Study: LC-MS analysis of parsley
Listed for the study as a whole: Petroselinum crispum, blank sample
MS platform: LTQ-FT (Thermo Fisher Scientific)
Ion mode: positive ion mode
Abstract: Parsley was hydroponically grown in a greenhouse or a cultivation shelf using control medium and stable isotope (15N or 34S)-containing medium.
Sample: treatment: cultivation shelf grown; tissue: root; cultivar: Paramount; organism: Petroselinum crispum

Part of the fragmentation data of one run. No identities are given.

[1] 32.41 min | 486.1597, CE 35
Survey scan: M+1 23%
354.1660:100

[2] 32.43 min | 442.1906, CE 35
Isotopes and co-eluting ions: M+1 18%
162.8520:7 320.3035:15 320.9627:60 338.3838:21 339.0382:100 374.0477:5

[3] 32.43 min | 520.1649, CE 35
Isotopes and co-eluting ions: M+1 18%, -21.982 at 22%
147.0256:21 158.9763:8 162.8803:29 165.1011:21 284.7319:5 303.2563:4 308.0769:14 308.9941:50 320.3411:26 321.0469:90 323.1820:34 326.8003:9 338.8680:100 344.1855:9 356.1879:6 391.2886:5 484.3743:7 485.0487:57 501.7484:20 502.5074:56 503.1924:4 511.1970:7

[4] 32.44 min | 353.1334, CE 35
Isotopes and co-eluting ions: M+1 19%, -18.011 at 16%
335.1513:100 336.1474:18

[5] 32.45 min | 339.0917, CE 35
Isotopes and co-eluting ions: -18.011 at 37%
136.0472:6 162.8053:13 177.0508:10 231.1163:4 264.2941:6 274.9590:5 278.3069:4 293.0820:7 294.1292:9 297.9831:8 303.0172:7 309.0750:5 316.0668:11 320.0139:20 321.1004:100 322.1939:7 324.9821:6 329.8009:8 330.7052:5 333.2330:6

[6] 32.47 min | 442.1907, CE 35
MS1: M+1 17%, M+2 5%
162.9441:6 320.8735:59 338.2968:16 338.9555:100

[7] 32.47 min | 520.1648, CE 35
147.0233:25 162.9775:22 165.0175:12 302.8054:10 307.8348:6 308.9731:100 321.2299:85 323.1803:37 326.4062:11 327.1212:7 338.3725:23 339.0012:83 343.7647:12 356.1799:28 360.2465:6 370.3921:6 372.8882:14 388.3712:10 391.2276:7 398.2344:8 429.8887:5 439.3063:16 455.9850:5 484.7186:83 501.4581:29 502.3474:28 502.9986:45 510.9958:7

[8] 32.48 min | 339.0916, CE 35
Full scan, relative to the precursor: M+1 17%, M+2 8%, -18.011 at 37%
136.1533:6 159.0886:7 176.8416:7 218.0373:4 253.0956:5 265.1979:7 285.1830:6 293.3162:4 297.9744:5 303.0505:12 306.0346:5 320.0640:13 321.0546:100 322.0814:13 329.7023:9

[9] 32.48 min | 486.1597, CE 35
354.1633:100

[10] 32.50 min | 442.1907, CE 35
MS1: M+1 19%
162.9827:6 320.2422:11 320.9379:50 338.3137:13 339.0324:100

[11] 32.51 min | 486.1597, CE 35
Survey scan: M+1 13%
354.2110:100

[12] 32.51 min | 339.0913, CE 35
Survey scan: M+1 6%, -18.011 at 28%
141.1505:7 158.9065:9 162.9056:14 177.1195:15 240.7518:7 252.8847:9 269.0049:6 270.1037:5 280.2587:7 285.2391:4 297.2176:5 298.1169:7 303.1527:14 308.2581:4 321.1378:100 322.2104:13 323.7592:6 330.0244:8 330.7193:6

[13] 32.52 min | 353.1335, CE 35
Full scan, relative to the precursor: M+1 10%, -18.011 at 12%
335.2040:100 336.1337:16

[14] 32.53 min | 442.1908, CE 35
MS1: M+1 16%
162.9683:6 320.1465:9 321.0202:58 338.3416:21 339.0652:100

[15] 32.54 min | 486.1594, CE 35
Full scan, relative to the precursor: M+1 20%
354.2262:100

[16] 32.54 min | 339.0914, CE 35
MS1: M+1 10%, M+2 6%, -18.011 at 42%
159.0104:8 162.9129:13 177.0473:10 252.2661:5 253.2642:8 254.2705:6 267.0435:6 289.1207:4 293.2266:8 294.0739:5 298.1169:5 303.1562:13 321.0955:100 322.1730:14 330.3412:8

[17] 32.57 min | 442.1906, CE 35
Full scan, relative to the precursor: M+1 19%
162.9313:6 320.2322:10 320.9291:49 338.8564:100

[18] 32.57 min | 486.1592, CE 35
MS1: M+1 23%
354.2335:100

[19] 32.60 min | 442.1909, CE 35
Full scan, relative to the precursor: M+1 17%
162.8540:5 320.3900:10 321.0550:43 338.0978:7 338.9009:100

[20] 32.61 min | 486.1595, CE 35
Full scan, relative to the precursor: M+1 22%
354.1838:100

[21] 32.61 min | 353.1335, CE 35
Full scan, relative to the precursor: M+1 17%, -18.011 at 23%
335.1220:100 336.1939:17

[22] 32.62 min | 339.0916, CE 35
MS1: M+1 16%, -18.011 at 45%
136.1336:7 158.9525:10 163.0095:12 177.0032:10 182.1096:5 209.1419:6 235.9921:5 252.1800:9 253.2279:8 278.8817:5 283.2747:4 293.1000:8 294.0549:8 297.9937:11 303.0011:11 307.9246:4 321.1600:100 322.1846:19 324.8598:14 329.8907:14

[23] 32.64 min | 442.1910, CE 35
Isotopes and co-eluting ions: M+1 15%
162.9914:6 320.3400:17 320.9608:52 338.2495:14 338.9400:100

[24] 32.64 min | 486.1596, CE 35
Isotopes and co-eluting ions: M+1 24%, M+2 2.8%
354.1843:100

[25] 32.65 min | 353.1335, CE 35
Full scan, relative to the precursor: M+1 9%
335.1531:100 336.1926:17

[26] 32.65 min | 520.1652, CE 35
147.0890:17 162.8548:16 164.9247:13 285.1091:4 302.8983:9 308.9227:52 320.7748:100 323.2127:32 338.8919:75 356.1763:11 385.1968:5 389.3651:4 391.2377:5 475.4922:5 484.6927:38 501.4352:14 502.5815:42 503.3911:5

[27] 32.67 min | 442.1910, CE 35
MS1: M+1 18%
162.9103:7 320.0975:6 320.8800:59 338.2528:17 338.9233:100

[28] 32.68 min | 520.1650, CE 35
147.0406:23 159.0066:5 162.9558:26 165.0801:21 285.2519:5 303.0931:8 307.9170:7 309.0471:75 320.0341:10 320.9851:100 323.2161:29 338.3644:15 339.0807:59 344.1464:14 356.1219:9 357.3862:5 388.9808:5 391.1026:6 455.9402:8 457.4480:9 467.1781:6 476.7523:13 484.8171:60 489.5981:6 501.4843:24 502.6017:70 503.5053:7

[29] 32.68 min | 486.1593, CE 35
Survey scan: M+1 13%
354.1828:100

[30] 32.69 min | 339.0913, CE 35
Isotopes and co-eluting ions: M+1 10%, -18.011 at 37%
136.0597:8 145.0955:4 158.9771:9 163.0008:13 177.0034:15 222.2302:4 252.2179:8 253.1759:9 254.2047:5 279.2046:4 293.3572:9 297.8033:7 303.1809:9 320.2878:22 321.1105:100 322.3864:5 325.1510:8

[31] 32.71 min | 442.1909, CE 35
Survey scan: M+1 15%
162.9132:8 320.8967:66 338.3060:23 338.9824:100 424.4544:4

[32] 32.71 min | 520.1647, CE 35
146.9359:14 162.9977:10 165.0907:8 303.1406:8 308.9213:52 320.8989:100 323.1132:32 338.9195:59 343.8824:6 356.2969:16 358.2557:5 389.3181:4 391.1020:5 457.5065:10 474.2469:4 475.4426:7 476.5117:8 483.7639:6 484.9233:42 498.3763:4 501.4223:11 502.5505:38 503.3082:9 511.0583:8

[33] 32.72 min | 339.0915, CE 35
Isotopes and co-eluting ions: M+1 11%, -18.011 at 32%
126.9829:4 144.9745:8 159.0574:10 163.0192:14 164.9429:4 177.0598:27 213.1820:5 226.2150:4 253.1160:6 264.1082:7 293.1278:9 298.0165:11 303.0536:23 320.2950:39 321.1705:100 322.3701:9 324.8519:9 329.9158:11 330.7486:4

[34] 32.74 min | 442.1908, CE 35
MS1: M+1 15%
162.9530:5 320.2772:10 320.9151:47 338.2677:16 339.0404:100

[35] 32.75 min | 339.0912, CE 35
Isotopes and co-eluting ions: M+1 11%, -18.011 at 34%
136.0952:10 144.9502:6 158.9746:6 162.8760:22 176.8474:10 250.2244:6 261.0123:4 264.1879:6 279.3328:7 295.1917:4 298.0074:12 302.8956:15 311.2146:8 321.1634:100 322.2681:9 324.7873:18 329.9160:4

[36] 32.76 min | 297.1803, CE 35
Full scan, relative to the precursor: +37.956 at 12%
110.0257:5 168.0671:31 222.1588:4 239.1407:100 280.1575:5

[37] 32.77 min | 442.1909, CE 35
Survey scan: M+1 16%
162.9689:5 320.3564:13 321.0103:38 338.3013:18 338.9196:100 374.1350:4

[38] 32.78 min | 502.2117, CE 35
207.0489:82 259.1490:12 269.1289:100 270.0839:11 286.9829:32 304.2901:10 304.9810:14 308.1008:24 321.7551:28 322.8889:62 334.8998:12 337.2970:10 339.3296:30 340.2035:33 355.2338:21 369.0648:22 373.0115:42 391.2939:14 421.2385:18 422.1535:13 445.5411:9 464.3582:15 466.9605:15 477.1730:11 483.6991:27 484.5146:83 485.3004:37 493.0537:10

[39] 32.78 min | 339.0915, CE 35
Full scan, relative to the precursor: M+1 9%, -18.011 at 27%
145.0708:6 159.1544:10 162.9311:14 177.1262:7 252.1451:7 253.0854:18 293.2344:4 294.1104:5 298.1412:6 311.2439:6 315.8570:5 317.8979:6 320.3892:15 321.0838:100 322.2100:12 324.9490:14

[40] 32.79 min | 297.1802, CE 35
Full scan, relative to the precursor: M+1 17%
110.0641:5 168.0887:33 222.0521:5 239.1600:100 280.1653:6

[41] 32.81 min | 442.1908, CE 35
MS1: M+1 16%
162.8408:5 320.3992:13 321.1069:33 338.8361:100

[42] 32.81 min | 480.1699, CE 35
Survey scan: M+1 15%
168.9966:14 205.1638:5 265.0370:5 287.0678:4 294.9847:8 300.2908:15 301.0570:8 317.2780:7 330.9821:20 349.1252:5 350.1123:31 351.3076:6 359.0574:10 377.3131:7 392.6736:6 395.1727:11 412.0503:4 436.3515:5 445.0513:4 447.3344:8 461.8368:41 462.6615:100 463.4664:5

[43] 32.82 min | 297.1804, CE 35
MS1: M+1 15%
109.9982:4 168.1573:34 222.0868:4 239.1382:100 280.2231:7

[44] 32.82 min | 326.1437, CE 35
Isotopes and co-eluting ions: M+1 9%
231.1524:19 249.1643:11 268.1450:9 269.1790:42 270.2544:5 273.0953:20 290.3261:17 290.9845:100

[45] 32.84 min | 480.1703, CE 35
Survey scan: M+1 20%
168.8986:24 259.0150:7 283.1971:5 300.7161:23 331.2339:8 350.0652:15 351.3423:18 377.2607:7 395.1109:7 402.0802:6 419.8972:4 434.0879:7 443.4836:4 461.1634:12 462.3498:100 463.1071:28 470.6819:8 471.3925:6

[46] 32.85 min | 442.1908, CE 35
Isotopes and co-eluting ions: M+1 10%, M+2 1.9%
162.9556:5 321.0959:39 326.2653:6 337.7475:4 338.8840:100 356.1670:4

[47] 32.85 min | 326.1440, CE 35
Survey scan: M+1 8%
231.1441:15 249.1756:9 268.1913:6 269.1681:27 273.0022:16 290.8648:100

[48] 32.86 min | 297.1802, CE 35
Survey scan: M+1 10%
110.0742:5 168.1029:34 239.1233:100 280.2465:6

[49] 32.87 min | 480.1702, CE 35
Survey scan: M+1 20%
169.0814:16 258.1035:5 258.9431:15 278.0760:5 283.1336:10 294.7574:15 300.1854:7 301.0208:34 313.0035:5 318.0712:8 330.7230:66 332.3480:7 350.2533:27 350.9561:5 377.4651:17 392.2144:7 395.2279:8 398.8339:6 408.9330:5 415.3630:8 418.2354:5 426.4450:6 436.3286:7 461.1284:27 462.2145:77 462.8452:100 468.5198:9 470.8388:12

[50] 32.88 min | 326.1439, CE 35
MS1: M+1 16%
231.0538:23 248.8513:14 268.1913:9 269.1694:29 273.0748:18 290.9922:100

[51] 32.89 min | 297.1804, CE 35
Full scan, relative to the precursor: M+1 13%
110.0775:5 168.1120:35 222.1561:4 239.0961:100 280.2294:6
